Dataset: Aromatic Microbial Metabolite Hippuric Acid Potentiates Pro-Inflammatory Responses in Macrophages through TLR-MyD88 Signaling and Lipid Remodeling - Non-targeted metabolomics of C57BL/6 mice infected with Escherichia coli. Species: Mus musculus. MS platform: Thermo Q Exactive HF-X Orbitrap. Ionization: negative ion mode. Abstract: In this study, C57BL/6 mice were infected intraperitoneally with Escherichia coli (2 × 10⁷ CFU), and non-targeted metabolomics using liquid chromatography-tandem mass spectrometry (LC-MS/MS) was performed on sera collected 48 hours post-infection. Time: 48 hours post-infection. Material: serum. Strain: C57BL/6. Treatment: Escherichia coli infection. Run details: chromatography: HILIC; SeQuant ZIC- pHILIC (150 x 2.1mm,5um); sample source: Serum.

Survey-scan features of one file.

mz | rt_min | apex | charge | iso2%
174.9531 | 15.78 | 4.6e5 | - | -
195.9059 | 15.78 | 3.1e5 | - | -
405.8696 | 15.78 | 1.7e5 | - | -
144.9754 | 15.80 | 2.1e6 | - | -
258.9132 | 15.80 | 1.9e6 | - | -
157.1234 | 15.80 | 1.6e6 | - | -
614.8136 | 15.80 | 5.6e5 | - | -
416.8670 | 15.82 | 1.9e6 | - | -
101.0608 | 15.82 | 1.1e6 | - | -
438.8489 | 15.82 | 1.0e6 | - | -
89.0244 | 15.82 | 6.2e5 | - | -
636.7959 | 15.82 | 4.3e5 | - | -
427.8581 | 15.82 | 4.3e5 | - | -
537.8229 | 15.82 | 2.0e5 | - | -
328.8848 | 15.82 | 2.0e5 | - | -
460.8312 | 15.84 | 8.2e5 | 1 | -
359.8720 | 15.84 | 2.3e5 | - | -
478.8414 | 15.84 | 2.2e5 | - | -
570.7960 | 15.84 | 2.2e5 | - | -
680.7601 | 15.84 | 2.0e5 | - | -
548.8138 | 15.84 | 1.7e5 | - | -
350.8667 | 15.84 | 1.6e5 | - | -
162.9602 | 15.85 | 2.9e6 | - | -
335.8761 | 15.85 | 6.8e5 | - | -
456.8317 | 15.85 | 5.3e5 | - | -
392.8583 | 15.85 | 5.3e5 | - | -
403.8490 | 15.85 | 4.8e5 | - | -
291.8992 | 15.85 | 4.6e5 | - | -
500.8236 | 15.85 | 3.6e5 | - | -
566.7956 | 15.85 | 2.8e5 | - | -
535.7959 | 15.85 | 2.8e5 | - | -
544.8137 | 15.85 | 2.4e5 | - | -
117.9287 | 15.85 | 2.4e5 | - | -
414.8404 | 15.85 | 2.3e5 | - | -
412.8546 | 15.85 | 2.2e5 | - | -
423.8455 | 15.85 | 2.1e5 | - | -
610.7598 | 15.85 | 2.1e5 | - | -
588.7785 | 15.85 | 2.1e5 | - | -
471.8225 | 15.85 | 2.0e5 | - | -
309.8883 | 15.85 | 1.9e5 | - | -
482.8137 | 15.85 | 1.8e5 | - | -
282.8938 | 15.85 | 1.8e5 | - | -
524.8045 | 15.85 | 1.7e5 | - | -
138.0197 | 15.87 | 2.3e6 | - | -
166.9574 | 15.87 | 1.9e6 | - | -
346.8670 | 15.87 | 8.2e5 | - | -
87.0452 | 15.87 | 7.8e5 | - | -
388.8584 | 15.87 | 6.9e5 | - | -
478.8135 | 15.87 | 3.9e5 | - | -
366.8633 | 15.87 | 3.6e5 | - | -
467.8228 | 15.87 | 3.4e5 | - | -
584.7782 | 15.87 | 3.1e5 | - | -
520.8050 | 15.87 | 2.4e5 | - | -
172.9580 | 15.87 | 2.3e5 | - | -
116.9285 | 15.89 | 2.5e6 | - | -
452.8316 | 15.89 | 1.1e6 | - | -
399.8493 | 15.89 | 8.9e5 | - | -
472.8279 | 15.89 | 8.2e5 | - | -
558.7962 | 15.89 | 7.9e5 | - | -
419.8457 | 15.89 | 7.8e5 | - | -
531.7956 | 15.89 | 3.5e5 | - | -
578.7924 | 15.89 | 2.5e5 | - | -
637.7607 | 15.89 | 2.5e5 | - | -
362.8705 | 15.89 | 1.8e5 | - | -
373.8676 | 15.91 | 1.8e6 | - | -
426.8498 | 15.91 | 1.7e6 | - | -
505.8138 | 15.91 | 6.9e5 | - | -
525.8103 | 15.91 | 6.5e5 | - | -
664.7613 | 15.91 | 6.2e5 | - | -
611.7789 | 15.91 | 4.3e5 | - | -
631.7749 | 15.91 | 3.5e5 | - | -
600.7885 | 15.91 | 2.9e5 | - | -
770.7258 | 15.91 | 2.8e5 | - | -
684.7579 | 15.91 | 2.1e5 | - | -
690.7430 | 15.91 | 2.0e5 | - | -
743.7253 | 15.91 | 2.0e5 | - | -
706.7525 | 15.91 | 2.0e5 | - | -
604.7741 | 15.91 | 1.6e5 | - | -
258.9132 | 15.93 | 2.9e6 | - | -
393.8639 | 15.93 | 1.9e6 | 1 | -
145.9835 | 15.93 | 1.6e6 | - | -
446.8463 | 15.93 | 1.4e6 | 1 | -
521.8236 | 15.93 | 7.2e5 | - | -
552.8109 | 15.93 | 6.4e5 | - | -
717.7435 | 15.93 | 2.6e5 | - | -
586.2983 | 15.93 | 2.2e5 | - | -
790.7223 | 15.93 | 1.8e5 | - | -
96.9883 | 15.95 | 3.4e6 | - | -
86.9747 | 15.95 | 1.9e6 | - | -
479.8322 | 15.95 | 1.6e6 | - | -
585.7969 | 15.95 | 1.0e6 | 1 | -
638.7794 | 15.95 | 8.0e5 | - | -
691.7617 | 15.95 | 7.2e5 | - | -
605.7933 | 15.95 | 6.5e5 | - | -
499.8286 | 15.95 | 5.1e5 | - | -
532.8144 | 15.95 | 3.2e5 | - | -
850.7088 | 15.95 | 2.8e5 | - | -
647.4401 | 15.95 | 2.0e5 | - | -
658.7759 | 15.97 | 5.4e5 | - | -
627.7881 | 15.97 | 2.6e5 | - | -
594.7969 | 15.97 | 2.0e5 | - | -
876.6912 | 15.97 | 1.9e5 | - | -
643.4495 | 15.99 | 2.2e5 | - | -
480.3338 | 15.99 | 2.2e5 | - | -
612.1178 | 15.99 | 2.0e5 | - | -
718.0828 | 15.99 | 1.9e5 | - | -
665.4406 | 16.01 | 6.1e5 | - | -
700.7622 | 16.01 | 6.1e5 | - | -
744.7442 | 16.01 | 4.8e5 | - | -
711.7579 | 16.01 | 4.6e5 | - | -
630.1189 | 16.01 | 3.4e5 | - | -
701.0966 | 16.01 | 2.2e5 | - | -
950.6879 | 16.01 | 1.9e5 | - | -
679.1060 | 16.01 | 1.8e5 | - | -
658.1119 | 16.01 | 1.6e5 | - | -
738.7587 | 16.02 | 1.0e6 | - | -
683.4410 | 16.02 | 6.5e5 | - | -
678.7711 | 16.02 | 4.2e5 | - | -
228.9242 | 16.02 | 4.0e5 | - | -
844.7233 | 16.02 | 3.6e5 | - | -
749.4146 | 16.02 | 3.5e5 | - | -
806.7275 | 16.02 | 3.2e5 | - | -
784.7363 | 16.02 | 3.0e5 | - | -
714.0929 | 16.02 | 2.9e5 | - | -
753.4051 | 16.02 | 2.3e5 | - | -
739.2600 | 16.02 | 2.1e5 | - | -
772.2462 | 16.02 | 2.1e5 | - | -
660.7708 | 16.02 | 2.0e5 | - | -
138.0196 | 16.04 | 2.3e6 | - | -
86.9747 | 16.04 | 2.1e6 | - | -
797.7262 | 16.04 | 3.7e5 | - | -
661.4502 | 16.04 | 2.3e5 | - | -
144.9789 | 16.04 | 2.3e5 | - | -
842.0474 | 16.04 | 2.1e5 | - | -
166.9524 | 16.04 | 1.8e5 | - | -
824.7275 | 16.06 | 1.6e6 | 1 | -
771.7449 | 16.06 | 1.0e6 | - | -
171.1392 | 16.06 | 8.4e5 | - | -
167.9607 | 16.06 | 7.0e5 | - | -
791.7408 | 16.06 | 6.4e5 | - | -
145.9788 | 16.06 | 6.3e5 | - | -
101.9889 | 16.06 | 5.9e5 | - | -
736.0840 | 16.06 | 4.2e5 | - | -
648.1190 | 16.06 | 4.2e5 | - | -
719.2639 | 16.06 | 3.1e5 | - | -
686.2779 | 16.06 | 3.0e5 | 2 | -
897.7049 | 16.06 | 2.6e5 | - | -
855.3789 | 16.06 | 2.3e5 | - | -
404.8699 | 16.06 | 2.3e5 | - | -
707.7702 | 16.06 | 2.0e5 | - | -
817.7224 | 16.06 | 1.9e5 | - | -
228.9576 | 16.08 | 7.3e5 | - | -
401.3699 | 16.08 | 6.9e5 | - | -
754.0841 | 16.08 | 5.0e5 | - | -
767.4154 | 16.08 | 3.6e5 | - | -
580.3133 | 16.08 | 3.3e5 | 2 | -
560.3169 | 16.08 | 3.0e5 | - | -
895.3696 | 16.08 | 2.6e5 | - | -
236.9187 | 16.08 | 2.2e5 | - | -
608.1278 | 16.08 | 2.2e5 | - | -
890.7014 | 16.08 | 2.0e5 | - | -
601.8066 | 16.08 | 1.9e5 | - | -
652.7900 | 16.08 | 1.9e5 | - | -
228.9036 | 16.08 | 1.7e5 | - | -
163.9941 | 16.08 | 1.6e5 | - | -
718.7625 | 16.10 | 2.2e6 | 1 | -
559.8151 | 16.10 | 1.6e6 | - | -
453.8506 | 16.10 | 8.5e5 | - | -
526.8291 | 16.10 | 7.2e5 | - | -
302.9030 | 16.10 | 4.1e5 | 1 | -
633.2953 | 16.10 | 2.7e5 | 2 | -
167.9914 | 16.10 | 2.6e5 | - | -
280.8951 | 16.10 | 2.5e5 | - | -
162.9431 | 16.10 | 2.5e5 | - | -
420.8646 | 16.10 | 2.2e5 | - | -
144.9720 | 16.10 | 2.2e5 | - | -
198.9429 | 16.10 | 2.1e5 | - | -
692.2631 | 16.10 | 1.8e5 | - | -
236.9313 | 16.12 | 1.9e6 | - | -
579.8115 | 16.12 | 1.9e6 | - | -
124.0015 | 16.12 | 1.7e6 | - | -
685.7763 | 16.12 | 1.6e6 | 1 | -
484.8507 | 16.12 | 1.1e6 | - | -
314.9001 | 16.12 | 1.1e6 | - | -
368.3839 | 16.12 | 7.8e5 | - | -
771.4053 | 16.12 | 4.8e5 | - | -
789.4057 | 16.12 | 4.3e5 | - | -
146.9796 | 16.12 | 4.0e5 | - | -
100.9837 | 16.12 | 3.8e5 | - | -
666.2816 | 16.12 | 3.2e5 | - | -
73.7275 | 16.12 | 2.9e5 | - | -
256.9270 | 16.12 | 2.8e5 | - | -
83.7258 | 16.12 | 2.7e5 | - | -
873.3804 | 16.12 | 2.7e5 | - | -
825.2279 | 16.12 | 1.8e5 | - | -
364.8775 | 16.14 | 2.4e6 | - | -
324.8850 | 16.14 | 2.2e6 | - | -
430.8494 | 16.14 | 1.8e6 | - | -
665.7803 | 16.14 | 1.8e6 | - | -
546.8256 | 16.14 | 1.7e6 | - | -
298.9057 | 16.14 | 1.7e6 | - | -
470.8421 | 16.14 | 1.2e6 | - | -
340.8816 | 16.14 | 1.1e6 | - | -
202.9527 | 16.14 | 1.0e6 | - | -
356.9043 | 16.14 | 9.9e5 | - | -
536.8141 | 16.14 | 9.5e5 | - | -
320.8860 | 16.14 | 9.5e5 | - | -
348.3877 | 16.14 | 8.0e5 | 2 | -
250.9399 | 16.14 | 6.8e5 | - | -
930.6922 | 16.14 | 6.8e5 | - | -
378.8861 | 16.14 | 6.4e5 | - | -
246.9424 | 16.14 | 5.5e5 | - | -
123.9708 | 16.14 | 5.3e5 | - | -
102.9898 | 16.14 | 5.1e5 | - | -
295.4053 | 16.14 | 4.6e5 | - | -
168.9616 | 16.14 | 4.3e5 | - | -
122.9702 | 16.14 | 4.3e5 | - | -
696.7715 | 16.14 | 4.0e5 | - | -
287.8996 | 16.14 | 3.9e5 | - | -
122.9649 | 16.14 | 3.9e5 | - | -
73.7268 | 16.14 | 3.8e5 | - | -
642.7793 | 16.14 | 3.5e5 | - | -
190.9550 | 16.14 | 3.4e5 | - | -
860.0485 | 16.14 | 3.3e5 | - | -
234.9173 | 16.14 | 3.3e5 | - | -
100.2181 | 16.14 | 3.3e5 | - | -
386.8595 | 16.14 | 3.3e5 | - | -
83.7250 | 16.14 | 3.3e5 | - | -
764.7401 | 16.14 | 3.1e5 | - | -
100.2192 | 16.14 | 2.5e5 | - | -
256.9180 | 16.14 | 2.5e5 | - | -
150.9625 | 16.14 | 2.0e5 | - | -
792.2427 | 16.14 | 1.8e5 | - | -
78.9590 | 16.15 | 9.2e5 | - | -
613.2992 | 16.15 | 3.5e5 | 2 | -
180.9582 | 16.15 | 3.2e5 | - | -
84.9907 | 16.15 | 2.2e5 | - | -
80.9652 | 16.15 | 2.2e5 | - | -
560.8171 | 16.15 | 2.1e5 | - | -
739.7603 | 16.15 | 2.0e5 | - | -
122.9785 | 16.15 | 1.9e5 | - | -
732.4283 | 16.15 | 1.8e5 | - | -
204.9133 | 16.17 | 2.3e6 | - | -
632.7941 | 16.17 | 1.2e6 | 1 | -
654.7888 | 16.17 | 6.9e5 | - | -
124.9717 | 16.17 | 4.5e5 | - | -
368.8843 | 16.17 | 3.4e5 | - | -
802.7377 | 16.17 | 2.4e5 | - | -
374.3692 | 16.17 | 1.9e5 | - | -
91.0221 | 16.19 | 1.8e6 | - | -
280.9211 | 16.19 | 9.5e5 | - | -
342.8955 | 16.19 | 4.3e5 | - | -
732.0933 | 16.19 | 4.1e5 | - | -
820.0579 | 16.19 | 2.5e5 | - | -
719.0970 | 16.19 | 2.5e5 | - | -
246.9299 | 16.19 | 2.4e5 | - | -
746.7463 | 16.19 | 1.9e5 | - | -
336.8950 | 16.19 | 1.9e5 | - | -
799.7273 | 16.19 | 1.9e5 | - | -
680.7702 | 16.19 | 1.8e5 | - | -
86.9747 | 16.21 | 2.2e6 | - | -
188.9447 | 16.21 | 3.7e5 | - | -
726.7494 | 16.21 | 3.6e5 | - | -
567.8022 | 16.21 | 3.0e5 | - | -
754.7362 | 16.21 | 2.0e5 | - | -
143.1077 | 16.23 | 1.8e6 | - | -
116.9595 | 16.23 | 1.3e6 | - | -
673.7669 | 16.23 | 4.1e5 | - | -
640.7809 | 16.23 | 3.8e5 | - | -
560.7984 | 16.23 | 2.0e5 | - | -
587.7986 | 16.25 | 5.0e5 | - | -
693.7637 | 16.25 | 3.0e5 | - | -
646.7662 | 16.25 | 3.0e5 | - | -
666.7625 | 16.25 | 2.2e5 | - | -
93.0346 | 16.27 | 3.1e6 | - | -
310.8778 | 16.27 | 2.9e6 | 1 | 7
138.0197 | 16.27 | 2.4e6 | - | -
157.1234 | 16.27 | 1.9e6 | - | -
115.0764 | 16.27 | 1.3e6 | - | -
408.8552 | 16.27 | 1.2e6 | - | -
375.8693 | 16.27 | 9.3e5 | - | -
620.7842 | 16.27 | 4.4e5 | - | -
593.7839 | 16.27 | 3.2e5 | - | -
595.7859 | 16.27 | 3.0e5 | - | -
288.8958 | 16.27 | 3.0e5 | - | -
734.7364 | 16.27 | 2.8e5 | - | -
562.7995 | 16.27 | 2.5e5 | - | -
461.8377 | 16.27 | 2.5e5 | - | -
529.8104 | 16.27 | 2.3e5 | - | -
613.7803 | 16.27 | 2.3e5 | - | -
840.7004 | 16.27 | 2.2e5 | - | -
699.7489 | 16.27 | 2.0e5 | - | -
197.9421 | 16.27 | 1.8e5 | - | -
350.8703 | 16.29 | 1.9e6 | 1 | 8
139.9755 | 16.29 | 1.1e6 | - | -
355.8731 | 16.29 | 9.2e5 | - | -
456.8349 | 16.29 | 8.2e5 | - | -
401.8509 | 16.29 | 6.1e5 | - | -
522.8067 | 16.29 | 5.2e5 | - | -
487.8191 | 16.29 | 5.0e5 | - | -
628.7714 | 16.29 | 4.8e5 | - | -
454.8333 | 16.29 | 4.1e5 | - | -
381.8547 | 16.29 | 3.2e5 | - | -
174.9520 | 16.29 | 2.2e5 | - | -
654.7530 | 16.29 | 1.9e5 | - | -
689.7412 | 16.29 | 1.8e5 | - | -
575.7893 | 16.29 | 1.8e5 | - | -
752.7310 | 16.29 | 1.7e5 | - | -
635.7749 | 16.29 | 1.7e5 | - | -
707.7359 | 16.29 | 1.7e5 | - | -
409.3569 | 16.29 | 1.6e5 | - | -
284.8985 | 16.29 | 1.6e5 | - | -
416.8423 | 16.30 | 2.1e6 | 1 | 5
178.9341 | 16.30 | 1.5e6 | - | -
434.8368 | 16.30 | 5.5e5 | - | -
495.8063 | 16.30 | 3.9e5 | - | -
363.8602 | 16.30 | 3.5e5 | - | -
601.7707 | 16.30 | 2.2e5 | - | -
681.7536 | 16.30 | 2.0e5 | - | -
500.8243 | 16.30 | 1.8e5 | - | -
469.8247 | 16.30 | 1.8e5 | - | -
636.7584 | 16.30 | 1.7e5 | - | -
182.9314 | 16.32 | 2.6e6 | - | -
200.9420 | 16.32 | 6.7e5 | - | -
442.8238 | 16.32 | 4.6e5 | - | -
446.8235 | 16.32 | 3.1e5 | - | -
140.9396 | 16.32 | 2.6e5 | - | -
371.8468 | 16.32 | 2.5e5 | - | -
609.7581 | 16.32 | 2.5e5 | - | -
462.8203 | 16.32 | 2.4e5 | - | -
383.8563 | 16.32 | 2.3e5 | - | -
184.9295 | 16.32 | 2.3e5 | - | -
552.7884 | 16.32 | 2.2e5 | - | -
644.7457 | 16.32 | 2.0e5 | - | -
486.8161 | 16.32 | 2.0e5 | - | -
574.7702 | 16.32 | 1.8e5 | - | -
409.8380 | 16.34 | 3.5e5 | - | -
450.8109 | 16.34 | 3.2e5 | - | -
424.8293 | 16.34 | 3.2e5 | - | -
538.7811 | 16.34 | 2.6e5 | - | -
503.7932 | 16.34 | 2.5e5 | - | -
417.8251 | 16.34 | 2.3e5 | - | -
389.8416 | 16.34 | 2.1e5 | - | -
468.8053 | 16.34 | 2.0e5 | - | -
521.7876 | 16.34 | 1.8e5 | - | -
470.8070 | 16.34 | 1.7e5 | - | -
432.8162 | 16.36 | 1.0e6 | - | -
274.8873 | 16.36 | 7.3e5 | - | -
366.8443 | 16.36 | 7.0e5 | - | -
380.8518 | 16.36 | 3.6e5 | - | -
156.9518 | 16.36 | 3.3e5 | - | -
472.8088 | 16.36 | 3.2e5 | - | -
161.9575 | 16.36 | 3.0e5 | - | -
174.9524 | 16.36 | 2.8e5 | - | -
488.7831 | 16.36 | 2.3e5 | - | -
458.7983 | 16.36 | 2.1e5 | - | -
484.7797 | 16.36 | 2.1e5 | - | -
511.7804 | 16.36 | 2.0e5 | - | -
568.7625 | 16.36 | 1.8e5 | - | -
554.7550 | 16.36 | 1.8e5 | - | -
590.7443 | 16.36 | 1.7e5 | - | -
72.9697 | 16.38 | 1.6e6 | - | -
260.8799 | 16.38 | 1.1e6 | - | -
326.8518 | 16.38 | 9.8e5 | - | -
234.8947 | 16.38 | 7.7e5 | - | -
448.7904 | 16.38 | 5.7e5 | - | -
396.8256 | 16.38 | 3.1e5 | - | -
340.8590 | 16.38 | 3.1e5 | - | -
462.7978 | 16.38 | 2.6e5 | - | -
502.7902 | 16.38 | 1.9e5 | - | -
440.8033 | 16.38 | 1.7e5 | - | -
500.7540 | 16.40 | 1.8e5 | - | -
382.8185 | 16.42 | 4.2e5 | - | -
296.8950 | 16.42 | 2.3e5 | - | -
220.8874 | 16.44 | 2.4e6 | 1 | 13
72.9698 | 16.44 | 1.9e6 | - | -
157.1235 | 16.44 | 1.6e6 | - | -
342.8257 | 16.44 | 6.4e5 | - | -
464.7642 | 16.44 | 3.4e5 | - | -
174.9523 | 16.44 | 3.2e5 | - | -
356.8331 | 16.44 | 2.8e5 | - | -
478.7716 | 16.44 | 2.6e5 | - | -
344.8239 | 16.44 | 1.7e5 | - | -
139.9756 | 16.46 | 2.5e6 | - | -
91.0221 | 16.46 | 1.9e6 | - | -
95.9858 | 16.46 | 1.6e6 | - | -
118.9577 | 16.46 | 7.1e5 | - | -
276.8539 | 16.46 | 6.6e5 | - | -
398.7923 | 16.46 | 3.3e5 | - | -
412.7997 | 16.46 | 3.1e5 | - | -
260.9058 | 16.46 | 2.4e5 | - | -
480.7381 | 16.46 | 2.2e5 | - | -
141.9736 | 16.46 | 2.1e5 | - | -
119.0017 | 16.46 | 2.0e5 | - | -
320.8437 | 16.46 | 2.0e5 | - | -
494.7457 | 16.46 | 1.9e5 | - | -
198.9054 | 16.48 | 7.9e5 | - | -
238.8595 | 16.48 | 2.6e5 | - | -
72.9698 | 16.49 | 1.7e6 | - | -
236.8614 | 16.49 | 1.1e6 | - | -
